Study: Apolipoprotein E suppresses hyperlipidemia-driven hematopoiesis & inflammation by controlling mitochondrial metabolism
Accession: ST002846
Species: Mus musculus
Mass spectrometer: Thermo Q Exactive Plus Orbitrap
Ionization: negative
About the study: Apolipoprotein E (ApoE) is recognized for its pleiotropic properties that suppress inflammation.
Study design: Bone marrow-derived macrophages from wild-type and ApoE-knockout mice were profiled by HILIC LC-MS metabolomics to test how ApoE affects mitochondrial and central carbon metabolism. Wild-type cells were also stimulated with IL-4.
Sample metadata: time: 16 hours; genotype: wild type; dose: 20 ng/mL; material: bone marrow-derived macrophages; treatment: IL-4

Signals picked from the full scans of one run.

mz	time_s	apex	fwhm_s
261.0981	370	1.0e5	46
196.9946	370	8.9e4	50
219.0513	370	5.8e4	29
183.0666	372	1.6e5	48
61.0202	372	7.3e4	26
200.0568	372	5.5e4	29
136.0076	373	6.0e5	34
114.9364	373	3.2e5	51
292.0234	373	2.8e5	46
134.0542	373	2.1e5	29
141.0559	373	1.6e5	41
148.0699	373	9.4e4	32
218.1118	373	9.3e4	39
313.0523	373	7.1e4	38
297.1015	373	6.6e4	92
214.0724	373	5.7e4	28
158.0825	375	2.8e5	56
112.0406	375	2.5e5	34
295.0860	375	2.2e5	38
233.1397	375	2.1e5	43
300.0681	375	1.8e5	32
160.9117	375	1.5e5	56
151.0615	375	1.5e5	26
177.0230	375	1.1e5	22
359.1720	375	1.1e5	26
399.0895	375	1.0e5	34
165.0144	375	1.0e5	31
294.0203	375	9.2e4	17
363.1125	375	8.7e4	38
229.0892	375	8.0e4	34
233.0670	375	7.9e4	53
141.0799	375	7.6e4	114
209.0822	375	7.0e4	56
156.9858	375	5.4e4	14
321.0057	375	4.8e4	19
127.0403	377	2.8e5	51
271.1918	377	1.0e5	12
177.0772	379	3.8e5	33
189.0408	379	3.1e5	34
112.9858	379	2.3e5	65
155.0717	379	1.7e5	55
162.0855	379	1.2e5	38
124.9995	379	1.0e5	39
145.0146	379	9.9e4	50
197.0490	379	9.0e4	67
89.0441	379	8.2e4	101
232.0911	379	7.3e4	41
154.9477	379	6.0e4	27
147.0665	380	1.2e6	32
235.1190	380	1.7e5	36
127.8976	380	1.7e5	65
225.0440	380	1.5e5	29
141.0218	380	1.5e5	36
238.0492	380	1.5e5	27
159.0302	380	1.5e5	32
158.9118	380	1.2e5	36
300.0401	380	1.1e5	34
247.0826	380	1.0e5	53
331.0440	380	9.3e4	27
174.0855	380	8.1e4	53
156.9844	380	7.7e4	114
283.0858	380	7.2e4	27
242.0345	380	6.8e4	14
326.1113	380	6.5e4	34
238.0394	380	5.7e4	31
119.0255	380	5.0e4	42
134.0475	382	1.2e6	19
98.0248	382	4.9e5	34
205.1084	382	4.7e5	38
85.0300	382	3.6e5	121
169.0509	382	3.0e5	50
141.0115	382	1.8e5	44
240.0285	382	1.3e5	22
207.0432	382	1.2e5	29
170.0242	382	1.1e5	17
277.0966	382	1.1e5	39
273.0569	382	1.1e5	32
119.0308	382	8.8e4	77
153.0673	382	8.3e4	24
140.9547	382	7.9e4	82
314.0837	382	7.5e4	26
141.0247	382	7.5e4	41
122.9857	382	6.8e4	27
221.1034	382	6.5e4	19
181.0354	382	6.3e4	36
131.0665	382	6.0e4	28
149.0280	382	5.7e4	38
343.1409	382	5.2e4	32
220.9963	382	4.9e4	37
189.0772	384	7.3e5	43
215.0151	384	4.9e5	108
223.0203	384	4.6e5	46
192.0669	384	4.4e5	53
127.0767	384	3.7e5	41
329.0472	384	2.6e5	27
199.0616	384	1.4e5	51
271.0414	384	1.3e5	29
232.9251	384	1.1e5	48
171.0434	384	1.1e5	15
337.1333	384	9.8e4	27
